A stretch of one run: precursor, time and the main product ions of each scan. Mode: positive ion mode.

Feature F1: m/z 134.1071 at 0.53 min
86.0964|27.8; 87.0999|100.0; 132.0997|3.0; 134.1077|6.9

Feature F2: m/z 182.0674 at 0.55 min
119.0485|17.2; 123.0442|27.5; 124.0471|2.1; 136.0756|100.0; 137.0784|9.4; 141.9585|2.7; 147.0435|9.2; 165.0544|67.1; 166.0583|6.6

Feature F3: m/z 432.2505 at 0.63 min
132.1025|46.7; 188.0601|13.1; 206.0692|19.9; 207.0566|17.3; 253.0832|10.8; 301.1428|33.3; 302.1377|9.7; 303.0648|11.0; 304.1549|10.5; 319.1533|100.0; 320.1563|11.3; 321.1577|9.4; 337.1665|60.1; 338.1711|13.1

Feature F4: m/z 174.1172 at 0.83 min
75.0457|50.9; 84.0802|100.0; 97.0323|52.6; 114.9708|29.8; 115.0903|49.1; 116.0715|59.6; 125.0709|56.2; 130.0894|43.9; 147.1104|42.1; 148.1166|36.8; 151.0881|71.9; 151.1176|91.2; 158.0048|61.4; 159.0744|49.1

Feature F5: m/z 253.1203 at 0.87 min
84.0410|5.1; 97.0384|4.7; 109.8514|5.6; 118.0665|5.4; 127.0785|5.3; 136.0760|100.0; 137.0475|7.3; 137.0807|5.3; 147.1227|5.6; 177.0084|4.5; 182.0826|6.1; 206.0957|5.4; 207.1128|4.5; 210.0688|5.4

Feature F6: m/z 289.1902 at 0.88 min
86.0963|67.0; 133.0978|10.9; 156.0336|10.6; 159.0720|14.0; 171.0793|10.3; 175.1197|18.4; 176.1057|11.7; 185.1272|12.9; 194.9495|11.5; 206.8908|10.6; 226.1091|16.8; 271.1949|11.2; 272.1620|100.0; 273.1653|22.1

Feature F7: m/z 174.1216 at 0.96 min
84.0816|47.5; 84.9598|33.3; 101.0727|28.3; 116.0758|100.0; 116.9295|32.3; 129.1068|91.9; 130.0855|66.6; 139.1467|31.3; 142.1138|34.4; 147.1146|32.3; 149.9452|30.3; 150.0968|27.3; 166.1169|27.3; 167.9493|28.3

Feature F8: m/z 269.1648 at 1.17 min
95.0834|6.7; 110.0712|90.9; 121.0399|7.0; 123.0700|6.3; 127.0865|35.2; 136.0678|5.9; 152.0575|8.8; 155.0810|28.2; 169.0572|8.2; 177.9789|8.4; 213.1290|7.2; 223.1552|14.7; 251.1470|6.3; 269.1616|100.0

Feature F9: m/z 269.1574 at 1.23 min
110.0715|54.2; 111.0770|7.4; 121.0841|5.3; 127.0865|21.5; 138.0653|8.3; 152.0569|6.8; 155.0827|30.6; 156.0737|6.5; 178.1357|9.2; 206.1250|6.1; 213.1227|7.7; 246.0087|6.5; 252.1574|12.5; 269.1608|100.0

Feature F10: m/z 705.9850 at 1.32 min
336.9468|7.2; 369.0531|8.3; 376.1062|8.3; 412.8509|8.3; 554.9484|7.2; 565.4465|7.0; 602.0139|27.5; 622.0352|15.5; 644.0140|100.0; 645.0093|25.1; 645.9982|7.2; 674.1442|8.8; 687.9638|7.8; 705.9780|29.4

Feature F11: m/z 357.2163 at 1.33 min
84.0819|21.8; 116.0694|5.1; 130.0835|11.1; 136.0246|7.4; 138.0887|5.1; 147.1103|13.5; 183.1097|19.3; 197.0269|9.3; 233.1017|5.3; 237.1129|6.3; 265.0364|7.0; 273.8594|6.0; 324.9022|6.5; 357.2126|100.0

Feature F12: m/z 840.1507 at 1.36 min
132.1019|6.8; 215.1320|4.9; 217.1534|5.1; 219.1332|43.5; 220.1382|5.2; 452.2800|3.6; 455.9843|5.1; 477.9948|4.8; 501.1570|4.5; 540.0007|5.6; 604.2919|4.1; 622.0282|100.0; 623.0428|20.5; 644.0070|5.1

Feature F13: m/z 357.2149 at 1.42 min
84.0788|8.1; 85.0679|8.1; 101.1082|7.5; 129.0992|6.8; 138.0706|10.1; 175.1203|6.5; 183.1119|12.2; 189.0530|6.5; 217.1904|7.0; 245.0820|6.8; 246.1752|10.4; 302.0368|9.4; 355.2520|9.1; 357.2108|100.0

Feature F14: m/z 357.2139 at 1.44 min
84.0677|4.7; 110.0712|8.4; 130.0845|15.0; 138.0931|9.4; 147.1100|12.5; 173.0790|5.6; 176.9839|5.2; 183.1144|17.8; 193.1124|5.4; 213.1245|8.7; 315.9966|7.0; 333.2473|4.9; 353.4219|5.1; 357.2119|100.0

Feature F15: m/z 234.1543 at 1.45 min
75.0596|16.3; 86.0991|22.7; 113.0728|10.9; 132.1022|44.1; 157.0623|11.2; 169.1316|27.5; 175.0762|7.6; 176.9337|11.2; 182.9955|6.6; 187.1456|100.0; 198.9349|8.2; 212.9360|8.2; 215.1393|46.9; 217.1037|10.9

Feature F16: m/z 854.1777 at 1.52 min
136.0463|6.1; 169.1270|6.3; 175.0271|7.6; 187.1431|16.5; 233.1478|100.0; 234.1546|21.0; 427.0041|7.6; 430.8030|6.1; 477.9895|8.4; 588.3063|6.7; 622.0294|59.6; 644.0316|11.6; 720.7950|6.1; 743.1797|10.8

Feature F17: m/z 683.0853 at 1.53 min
190.9727|10.6; 225.9386|11.0; 271.0294|12.3; 331.4012|10.0; 331.9646|15.3; 411.9845|10.6; 473.5330|10.6; 475.9856|12.6; 499.4524|14.0; 501.2303|10.3; 520.0100|11.0; 621.9707|10.0; 622.0347|100.0; 623.0256|14.3

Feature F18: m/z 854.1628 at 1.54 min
132.1071|6.8; 198.0802|6.5; 233.1497|100.0; 234.1587|11.7; 235.1521|8.4; 331.9543|5.9; 363.9644|6.1; 488.5244|6.7; 511.6579|5.5; 517.4794|6.8; 538.2109|5.3; 540.0033|6.1; 622.0311|20.7; 679.3641|6.7

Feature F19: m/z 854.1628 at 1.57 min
187.1435|17.7; 215.1344|18.6; 228.9352|12.3; 233.1171|12.9; 233.1490|100.0; 234.1499|13.8; 382.9400|9.9; 410.9227|13.2; 424.4895|9.0; 437.9461|11.4; 621.8746|11.1; 622.0292|77.0; 623.0313|13.8; 633.5280|10.8

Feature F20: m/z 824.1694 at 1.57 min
203.0546|5.2; 203.1344|15.6; 269.9364|3.8; 290.9376|3.8; 455.9934|11.1; 483.9315|4.1; 514.6061|4.3; 540.0093|6.1; 602.9117|3.9; 622.0287|100.0; 623.0397|20.8; 624.0249|3.8; 803.8848|11.4; 821.8947|7.1

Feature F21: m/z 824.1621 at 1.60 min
132.1027|6.9; 132.8358|5.7; 203.1358|30.0; 204.1408|11.7; 212.9131|6.7; 233.0856|5.4; 245.9354|5.5; 301.9966|5.4; 475.9938|5.5; 477.9909|5.8; 622.0286|100.0; 623.0292|20.3; 644.0084|8.2; 803.9019|7.3

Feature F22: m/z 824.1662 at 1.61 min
132.1047|5.5; 203.0571|5.8; 203.1380|29.0; 269.9380|6.0; 372.9576|4.4; 374.9781|5.3; 413.9807|5.6; 478.0048|4.1; 540.0142|6.3; 567.6292|4.1; 622.0291|100.0; 623.0307|16.9; 644.0295|5.1; 821.8892|7.6

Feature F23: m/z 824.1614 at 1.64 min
132.1015|7.7; 203.1355|17.7; 204.1391|5.1; 274.9373|4.4; 477.9920|4.8; 540.0032|4.6; 558.0100|4.7; 598.0220|4.1; 621.9517|3.6; 622.0261|100.0; 623.0336|13.6; 624.0229|5.2; 803.8729|7.5; 821.8951|4.6

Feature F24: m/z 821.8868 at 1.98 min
301.9339|27.8; 374.9829|44.4; 413.8179|18.1; 431.0068|16.7; 449.0182|30.4; 591.9412|20.6; 602.9106|19.5; 626.7740|42.0; 652.9705|16.1; 656.7932|18.9; 779.8755|18.5; 803.8712|100.0; 804.8846|23.7; 821.8873|61.7

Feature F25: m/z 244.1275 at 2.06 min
82.0673|3.8; 84.0860|3.3; 114.0670|100.0; 114.0931|3.2; 115.0738|5.3; 116.0725|4.2; 129.1037|3.7; 136.0731|3.3; 171.1004|3.5; 175.1186|4.7; 189.1234|4.1; 197.1307|4.8; 207.1373|3.6; 244.1293|31.5

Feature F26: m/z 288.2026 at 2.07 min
86.0951|3.0; 89.0664|2.7; 115.0832|3.2; 129.1043|4.3; 143.1163|2.5; 159.0750|7.1; 175.1212|12.4; 176.1212|3.7; 201.1311|3.5; 213.1315|3.8; 229.1522|4.3; 271.1790|8.2; 272.1641|5.3; 288.2014|100.0

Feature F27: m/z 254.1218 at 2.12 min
84.0445|3.2; 86.0964|4.2; 120.0806|57.2; 121.0833|4.4; 149.0618|3.0; 166.0866|100.0; 167.0893|12.1; 175.1165|3.0; 207.0811|3.2; 207.1138|37.1; 208.1169|6.6; 235.1069|15.3; 236.1106|3.8; 254.1246|15.3

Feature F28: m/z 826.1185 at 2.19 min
146.0603|3.2; 188.0706|17.3; 189.0747|3.0; 205.0969|26.3; 206.1003|3.1; 393.9680|2.5; 413.9789|2.1; 475.9936|3.0; 477.9894|2.6; 540.0026|6.3; 558.0167|2.5; 622.0281|100.0; 623.0343|17.0

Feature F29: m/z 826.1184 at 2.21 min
146.0619|3.9; 188.0703|22.8; 189.0748|3.1; 205.0981|20.8; 206.0984|2.8; 393.9713|3.0; 477.9886|3.1; 540.0084|4.6; 558.0169|2.2; 622.0298|100.0; 623.0352|13.9; 624.0344|2.3

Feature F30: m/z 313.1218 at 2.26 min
104.0524|52.7; 119.0469|8.0; 129.1036|12.2; 133.0314|9.5; 136.0762|100.0; 137.0775|15.0; 150.0620|10.3; 165.0527|18.9; 182.0832|14.5; 197.1322|12.2; 213.1214|19.5; 270.1477|7.0; 296.0961|8.3; 313.1195|58.0

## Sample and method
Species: Homo sapiens
Mass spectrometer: maXis
Study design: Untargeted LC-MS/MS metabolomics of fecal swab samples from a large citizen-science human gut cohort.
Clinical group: unhealthy (not otherwise specified)
Extract: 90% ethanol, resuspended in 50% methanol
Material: feces
Dataset: AmericanGut3K dataset
MassIVE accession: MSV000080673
